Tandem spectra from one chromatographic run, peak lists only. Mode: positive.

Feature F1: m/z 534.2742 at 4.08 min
86.0972 (0.035)
112.0756 (0.073)
115.0379 (0.024)
126.0544 (0.029)
127.0405 (0.045)
129.1037 (0.024)
133.0495 (0.025)
144.0668 (0.036)
145.0498 (0.062)
165.0678 (0.025)
175.1191 (0.022)
195.0775 (0.028)
200.1395 (0.029)
227.0668 (0.023)
228.1344 (0.032)
244.0953 (0.029)
253.1640 (0.038)
305.1630 (0.052)
322.1867 (0.068)
414.3363 (0.200)
415.3379 (0.056)
435.2703 (0.079)
492.2514 (0.059)
492.7516 (0.037)
515.3320 (0.029)
527.7646 (1.000)
528.2670 (0.455)
528.7642 (0.093)

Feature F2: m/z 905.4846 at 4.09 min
244.0933 (0.021)
430.3398 (0.015)
448.3408 (0.015)
471.2227 (0.036)
472.2248 (0.015)
662.3888 (0.015)
737.4130 (0.013)
758.4129 (0.021)
791.4352 (0.015)
888.4611 (0.017)
902.5026 (0.030)
905.4833 (1.000)

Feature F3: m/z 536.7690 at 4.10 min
85.0254 (0.022)
97.0284 (0.026)
112.0773 (0.059)
115.0378 (0.035)
127.0390 (0.035)
145.0494 (0.071)
200.1372 (0.021)
231.1266 (0.031)
322.1880 (0.035)
414.3369 (0.196)
415.3403 (0.047)
435.2740 (0.053)
457.2025 (0.022)
507.7560 (0.022)
527.7629 (1.000)
528.2662 (0.648)
528.7681 (0.225)
529.2717 (0.055)

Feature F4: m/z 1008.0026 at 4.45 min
70.0652 (0.030)
183.1493 (0.153)
184.1510 (0.023)
188.0710 (0.028)
205.0973 (0.044)
211.1439 (0.258)
212.1030 (0.106)
212.1456 (0.027)
309.1563 (0.034)
318.1822 (0.069)
325.1870 (0.149)
405.2133 (0.023)
415.2340 (0.459)
416.2362 (0.104)
422.2397 (0.060)
507.3284 (0.027)
535.3224 (0.063)
546.2733 (0.061)
592.3431 (0.024)
845.4098 (0.038)
845.9112 (0.031)
905.4523 (0.054)
905.9548 (0.048)
950.9580 (0.036)
951.4639 (0.049)
951.9595 (0.026)
998.9977 (0.025)
1008.0025 (1.000)

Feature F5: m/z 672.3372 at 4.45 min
70.0665 (0.122)
84.0817 (0.047)
86.0971 (0.121)
104.0538 (0.072)
129.1007 (0.146)
130.0632 (0.039)
146.0611 (0.118)
157.1353 (0.053)
159.0922 (0.164)
160.0937 (0.061)
183.1490 (0.288)
184.1091 (0.055)
184.1497 (0.052)
188.0706 (1.000)
189.0736 (0.117)
203.1053 (0.041)
205.0966 (0.362)
206.0989 (0.058)
211.1446 (0.178)
212.1009 (0.282)
226.1229 (0.059)
245.1281 (0.056)
309.1577 (0.060)
318.1836 (0.095)
325.1874 (0.130)
415.2321 (0.055)
422.2419 (0.105)
535.3235 (0.087)

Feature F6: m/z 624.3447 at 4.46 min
475.9930 (0.022)
477.9901 (0.039)
540.0052 (0.106)
558.0165 (0.034)
622.0286 (1.000)

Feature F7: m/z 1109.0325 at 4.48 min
86.0968 (0.072)
183.1507 (0.197)
184.1092 (0.058)
211.1458 (0.230)
212.1025 (0.408)
213.1046 (0.085)
309.1559 (0.091)
316.1471 (0.135)
318.1831 (0.096)
394.2481 (0.078)
413.2063 (0.071)
415.2358 (1.000)
416.2368 (0.272)
422.2393 (0.122)
527.2399 (0.119)
546.2750 (0.093)
624.3018 (0.065)
737.3720 (0.082)
845.4075 (0.110)
845.9066 (0.055)
846.4146 (0.077)
942.4557 (0.053)
950.9600 (0.367)
951.4631 (0.311)
951.9608 (0.190)
952.4639 (0.084)
1006.4809 (0.070)
1109.0350 (0.536)

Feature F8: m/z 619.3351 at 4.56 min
120.0805 (0.337)
141.1026 (0.047)
169.0965 (0.051)
199.1077 (0.046)
204.1339 (0.072)
217.1336 (0.109)
219.1492 (0.389)
220.1511 (0.053)
227.1024 (0.146)
245.1288 (0.088)
247.1437 (0.191)
326.1693 (0.109)
331.9546 (0.081)
351.2036 (0.085)
351.9614 (0.057)
353.9553 (0.051)
393.9711 (0.199)
413.9778 (0.129)
415.9727 (0.123)
450.2777 (0.047)
455.9871 (0.191)
457.9838 (0.059)
460.7476 (0.061)
475.9945 (0.209)
477.9895 (0.376)
540.0063 (1.000)
541.0087 (0.091)
558.0161 (0.358)

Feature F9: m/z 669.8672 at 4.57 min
70.0671 (0.076)
86.0979 (0.127)
136.0749 (0.109)
157.1319 (0.058)
197.1283 (0.066)
199.1390 (0.063)
200.1368 (0.056)
217.1312 (0.063)
226.1174 (0.130)
228.1332 (0.056)
244.0951 (0.081)
245.1288 (0.137)
245.1904 (0.059)
255.2081 (0.083)
279.1682 (0.055)
342.1835 (0.070)
355.1596 (0.171)
358.1364 (0.052)
360.1974 (0.095)
376.2227 (0.252)
377.2282 (0.055)
454.2330 (0.139)
473.2752 (1.000)
474.2807 (0.390)
475.2879 (0.061)
550.3306 (0.051)
622.0284 (0.875)
623.0341 (0.212)

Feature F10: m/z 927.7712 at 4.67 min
104.0542 (0.067)
159.0940 (0.088)
167.0813 (0.059)
183.1493 (0.382)
184.1034 (0.048)
184.1488 (0.066)
188.0704 (0.339)
205.0969 (0.300)
211.1436 (0.313)
212.1028 (0.194)
226.1205 (0.102)
268.1683 (0.053)
313.1407 (0.049)
318.1842 (0.146)
415.2344 (1.000)
416.2379 (0.335)
534.2234 (0.088)
546.2694 (0.097)
605.2657 (0.086)
713.2828 (0.095)
718.3383 (0.146)
719.3381 (0.069)
796.3443 (0.063)
826.3605 (0.196)
844.3857 (0.062)
845.4100 (0.056)
845.9101 (0.050)
880.3787 (0.045)

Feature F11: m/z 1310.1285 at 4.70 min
169.0968 (0.030)
183.1475 (0.043)
211.1452 (0.097)
318.1829 (0.032)
375.2047 (0.030)
415.2343 (0.426)
416.2390 (0.104)
419.1953 (0.044)
490.2301 (0.042)
534.2192 (0.061)
546.2754 (0.052)
587.2466 (0.042)
605.2554 (0.171)
606.2590 (0.054)
647.3058 (0.050)
690.3475 (0.110)
691.3497 (0.035)
700.3326 (0.056)
718.3415 (0.329)
719.3427 (0.115)
720.3467 (0.028)
929.4355 (0.049)
1103.0052 (0.031)
1103.5195 (0.028)
1139.5743 (0.034)
1207.5778 (0.034)
1208.0861 (0.034)
1310.1284 (1.000)

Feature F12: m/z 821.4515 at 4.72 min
115.0866 (0.084)
143.1178 (0.111)
198.1235 (0.120)
226.1187 (0.431)
227.1212 (0.048)
258.1077 (0.053)
322.1880 (0.099)
355.1619 (0.422)
356.1640 (0.076)
357.1753 (0.048)
426.2356 (0.048)
435.2728 (0.063)
454.2302 (0.208)
455.2339 (0.049)
525.2677 (0.068)
567.3121 (0.050)
624.3357 (0.072)
653.8596 (0.061)
654.3597 (0.052)
662.3975 (0.081)
727.8879 (0.147)
728.3882 (0.102)
736.3989 (1.000)
736.9003 (0.807)
737.4026 (0.447)
737.9022 (0.130)
791.4419 (0.061)
821.4508 (0.167)

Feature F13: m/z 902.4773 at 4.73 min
198.1235 (0.119)
221.1286 (0.236)
226.1169 (0.265)
249.1242 (0.135)
251.1393 (0.438)
269.1496 (0.243)
279.1346 (0.307)
280.1370 (0.081)
287.1616 (0.145)
297.1451 (0.146)
322.1879 (0.113)
355.1621 (0.307)
435.2729 (0.090)
454.2313 (0.216)
491.2498 (0.114)
727.8873 (0.106)
736.3998 (1.000)
736.8995 (0.902)
737.4030 (0.393)
737.9059 (0.115)
860.4532 (0.163)
860.9628 (0.155)
875.4592 (0.275)
875.9640 (0.298)
876.4667 (0.208)
893.4728 (0.105)
893.9808 (0.109)
902.4736 (0.083)

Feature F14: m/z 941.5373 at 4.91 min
136.0759 (0.400)
169.1328 (0.117)
181.0974 (0.262)
183.1499 (0.090)
197.1284 (0.138)
211.1445 (0.144)
231.1705 (0.172)
258.1093 (0.094)
275.1027 (0.141)
292.1300 (0.750)
293.1327 (0.110)
310.2134 (0.086)
421.1729 (0.559)
422.1760 (0.140)
441.3082 (0.275)
615.8711 (0.090)
617.2935 (0.125)
730.3755 (0.193)
730.9556 (0.185)
731.4554 (0.155)
731.9579 (0.087)
825.9542 (0.161)
826.4554 (0.146)
826.9551 (0.088)
882.4963 (0.141)
882.9996 (0.122)
883.5006 (0.087)
941.5381 (1.000)

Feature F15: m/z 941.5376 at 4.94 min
136.0748 (0.586)
169.1338 (0.194)
181.0973 (0.321)
183.1506 (0.117)
197.1281 (0.188)
211.1447 (0.198)
226.1171 (0.138)
231.1698 (0.208)
258.1079 (0.173)
275.1042 (0.156)
292.1295 (0.955)
293.1323 (0.201)
310.2133 (0.140)
324.2269 (0.128)
354.1782 (0.143)
421.1725 (0.772)
422.1748 (0.146)
441.3078 (0.334)
615.8740 (0.115)
617.2934 (0.124)
730.3777 (0.214)
730.9539 (0.203)
731.4529 (0.203)
825.9557 (0.183)
826.4582 (0.158)
882.4958 (0.156)
882.9995 (0.166)
941.5366 (1.000)

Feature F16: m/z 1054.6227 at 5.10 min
136.0758 (0.247)
199.1801 (0.144)
211.1439 (0.114)
227.1757 (0.288)
231.1696 (0.090)
258.1090 (0.168)
292.1298 (0.333)
324.2280 (0.092)
390.2385 (0.169)
405.2135 (0.110)
407.2646 (0.100)
421.1715 (0.294)
422.1760 (0.087)
441.3072 (0.292)
518.2980 (0.225)
534.2572 (0.159)
619.3444 (0.124)
647.3403 (0.597)
648.3411 (0.197)
730.9533 (0.092)
843.4622 (0.120)
939.0378 (0.128)
939.5391 (0.146)
940.0433 (0.087)
956.5438 (0.145)
995.5767 (0.100)
996.0801 (0.099)
1054.6215 (1.000)

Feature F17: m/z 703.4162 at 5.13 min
70.0668 (0.134)
86.0966 (0.743)
118.0882 (0.118)
136.0751 (1.000)
169.1332 (0.255)
181.0967 (0.379)
183.1491 (0.268)
197.1292 (0.277)
199.1806 (0.688)
211.1438 (0.232)
227.1753 (0.923)
228.1778 (0.123)
230.1152 (0.116)
231.1700 (0.874)
249.1603 (0.151)
258.1076 (0.263)
292.1275 (0.649)
390.2374 (0.236)
405.2124 (0.133)
407.2672 (0.143)
421.1748 (0.399)
510.8041 (0.132)
518.2964 (0.234)
534.2598 (0.171)
647.3422 (0.403)
648.3448 (0.170)
654.3747 (0.118)
683.3969 (0.116)

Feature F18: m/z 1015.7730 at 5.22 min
86.0971 (0.033)
195.1392 (0.060)
211.1451 (0.029)
213.1495 (0.099)
231.1666 (0.037)
277.2173 (0.033)
295.2298 (0.073)
350.2242 (0.029)
350.7225 (0.032)
353.2295 (1.000)
354.2316 (0.265)
355.2402 (0.045)
369.1936 (0.022)
371.2299 (0.131)
372.2319 (0.035)
387.2061 (0.050)
449.2493 (0.052)
508.2739 (0.023)
531.3293 (0.079)
532.3237 (0.024)
549.3350 (0.035)
614.4092 (0.024)
683.4628 (0.182)
684.4615 (0.101)
685.4579 (0.080)
699.4377 (0.101)
700.4376 (0.099)
701.4431 (0.034)

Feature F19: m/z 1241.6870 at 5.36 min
421.1697 (0.371)
441.3079 (1.000)
649.3237 (0.623)
649.8227 (0.494)
722.8578 (0.396)
723.3596 (0.422)
730.9521 (0.896)
731.4570 (0.539)
734.3738 (0.729)
734.8804 (0.503)
779.3968 (0.465)
807.9081 (0.682)
808.4141 (0.646)
864.4493 (0.871)
864.9516 (0.661)
865.4521 (0.446)
920.9916 (0.633)
921.4954 (0.734)
921.9922 (0.361)
1046.0177 (0.363)
1046.5265 (0.362)
1094.6715 (0.422)
1131.0735 (0.841)
1131.5762 (0.884)
1132.0798 (0.659)
1151.6940 (0.885)
1152.6965 (0.550)
1241.6843 (0.843)

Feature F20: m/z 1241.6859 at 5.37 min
226.1185 (0.705)
261.1245 (0.357)
354.1772 (0.639)
441.3077 (1.000)
649.3240 (0.673)
649.8274 (0.408)
722.8545 (0.319)
730.9572 (0.803)
731.4551 (0.687)
734.3752 (0.739)
734.8741 (0.459)
779.3970 (0.464)
807.9048 (0.470)
808.4103 (0.632)
808.9091 (0.401)
864.4503 (0.875)
864.9546 (0.713)
865.4548 (0.346)
920.9908 (0.674)
921.4924 (0.602)
1003.0258 (0.322)
1094.6708 (0.389)
1131.0764 (0.704)
1131.5751 (0.909)
1132.0769 (0.618)
1151.6956 (0.826)
1152.7008 (0.552)
1241.6821 (0.828)

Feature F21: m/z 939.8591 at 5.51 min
86.0976 (0.152)
104.0541 (0.135)
136.0756 (0.243)
169.1335 (0.188)
183.1499 (0.269)
197.1282 (0.158)
201.1040 (0.110)
211.1444 (0.183)
229.0990 (0.101)
231.1705 (0.459)
339.2014 (0.209)
342.1844 (0.254)
410.2401 (0.117)
441.3097 (0.219)
461.2709 (0.098)
470.2408 (0.172)
471.2434 (0.098)
539.2905 (0.106)
541.2761 (0.127)
615.8761 (0.111)
667.8436 (0.164)
668.3466 (0.117)
730.9520 (0.130)
731.4536 (0.099)
801.4362 (0.158)
914.5244 (0.163)
915.5207 (0.118)
939.8580 (1.000)

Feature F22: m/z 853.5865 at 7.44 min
283.0188 (0.164)
575.5045 (0.124)
576.5049 (0.042)
577.5247 (0.017)
853.5871 (1.000)

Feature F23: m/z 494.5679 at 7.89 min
494.5667 (1.000)

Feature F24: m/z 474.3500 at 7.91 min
473.3469 (1.000)
474.3472 (0.294)

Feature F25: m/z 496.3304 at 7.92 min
184.0693 (0.039)
389.2544 (0.035)
447.2889 (0.032)
493.3297 (0.026)
494.5685 (1.000)
496.3304 (0.548)

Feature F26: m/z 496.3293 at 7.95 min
389.2540 (0.041)
447.2899 (0.030)
493.3196 (0.029)
493.8182 (0.031)
494.5674 (1.000)
496.3305 (0.582)

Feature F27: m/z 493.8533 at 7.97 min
242.2884 (0.420)
281.1644 (0.542)
389.2543 (0.761)
447.2977 (1.000)

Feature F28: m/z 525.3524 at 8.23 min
133.0870 (0.031)
184.0746 (0.024)
331.2126 (0.021)
389.2539 (0.036)
447.3062 (0.024)
505.3306 (0.037)
522.3580 (0.024)
522.6016 (0.179)
523.6055 (0.067)
525.3525 (1.000)

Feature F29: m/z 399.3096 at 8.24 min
175.0166 (0.039)
231.0800 (0.032)
311.2956 (0.023)
337.2031 (0.122)
338.2142 (0.024)
339.2219 (0.035)
399.3100 (1.000)

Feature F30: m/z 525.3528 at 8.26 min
389.2527 (0.046)
522.6014 (0.243)
522.8438 (0.029)
523.6058 (0.116)
525.3523 (1.000)

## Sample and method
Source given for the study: food metagenome
MS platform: maXis
Run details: method: C18 reverse phase UHPLC, ESI positive, Bruker maXis impact HD; extract: ethanol-water (19:1); setting: solid material, frozen; food category: food_source_complex; material: Pizza_cheese_from_restaurant_or_fast_food_NS_as_to_type_of_crust
Project: GFOP - Food - Beverage - Data set 1
